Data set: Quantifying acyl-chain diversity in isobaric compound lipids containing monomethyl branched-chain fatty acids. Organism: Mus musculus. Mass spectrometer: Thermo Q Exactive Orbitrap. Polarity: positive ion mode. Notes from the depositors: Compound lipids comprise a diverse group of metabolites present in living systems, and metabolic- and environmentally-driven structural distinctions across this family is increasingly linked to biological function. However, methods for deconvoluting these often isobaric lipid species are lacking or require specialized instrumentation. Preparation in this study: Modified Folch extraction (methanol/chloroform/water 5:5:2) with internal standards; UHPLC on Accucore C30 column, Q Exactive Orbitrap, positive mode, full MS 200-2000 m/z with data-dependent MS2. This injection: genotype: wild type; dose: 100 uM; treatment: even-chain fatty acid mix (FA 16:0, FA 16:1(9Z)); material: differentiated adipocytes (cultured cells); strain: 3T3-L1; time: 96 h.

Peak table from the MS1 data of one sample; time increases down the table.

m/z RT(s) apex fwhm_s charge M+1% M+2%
587.9076 160 4.3e5 3 - - -
464.3311 160 4.1e5 8 - - -
530.3520 160 3.8e5 3 - - -
635.4404 160 3.6e5 8 - - -
599.1672 160 3.4e5 5 - - -
555.3863 160 3.1e5 4 - - -
617.4321 161 2.2e6 7 1 42 -
690.4803 161 1.8e6 7 - - -
699.8179 161 1.7e6 5 3 90 -
646.4528 161 1.6e6 10 - - -
719.1648 161 1.4e6 6 3 172 -
792.5473 161 1.4e6 7 1 55 56
665.7963 161 1.3e6 8 3 101 -
680.4741 161 1.3e6 11 3 103 -
733.8404 161 1.1e6 6 3 112 -
668.4671 161 1.1e6 7 2 53 -
414.3048 161 1.0e6 8 - - -
631.7724 161 1.0e6 6 3 91 -
865.5942 161 1.0e6 6 2 58 -
741.5141 161 9.9e5 5 2 68 -
516.3726 161 9.4e5 9 - - -
583.0744 161 8.6e5 4 3 70 -
566.3990 161 8.5e5 6 2 64 -
758.5243 161 8.5e5 8 3 86 -
767.8633 161 8.4e5 6 3 112 -
843.5817 161 8.0e5 5 2 77 -
787.2097 161 7.6e5 4 3 116 -
295.2105 161 7.5e5 7 - - -
797.2162 161 7.1e5 9 3 125 -
597.7497 161 6.9e5 5 3 93 -
814.5618 161 6.8e5 6 2 86 -
690.9822 161 6.7e5 6 - - -
591.4123 161 6.4e5 6 - - -
816.5622 161 6.3e5 8 3 121 -
850.9172 161 6.2e5 5 - - -
801.8869 161 6.1e5 10 3 132 -
916.6330 161 6.0e5 12 2 84 -
811.8930 161 5.9e5 9 3 110 -
938.6496 161 5.8e5 13 2 96 -
580.6561 161 5.8e5 5 - - -
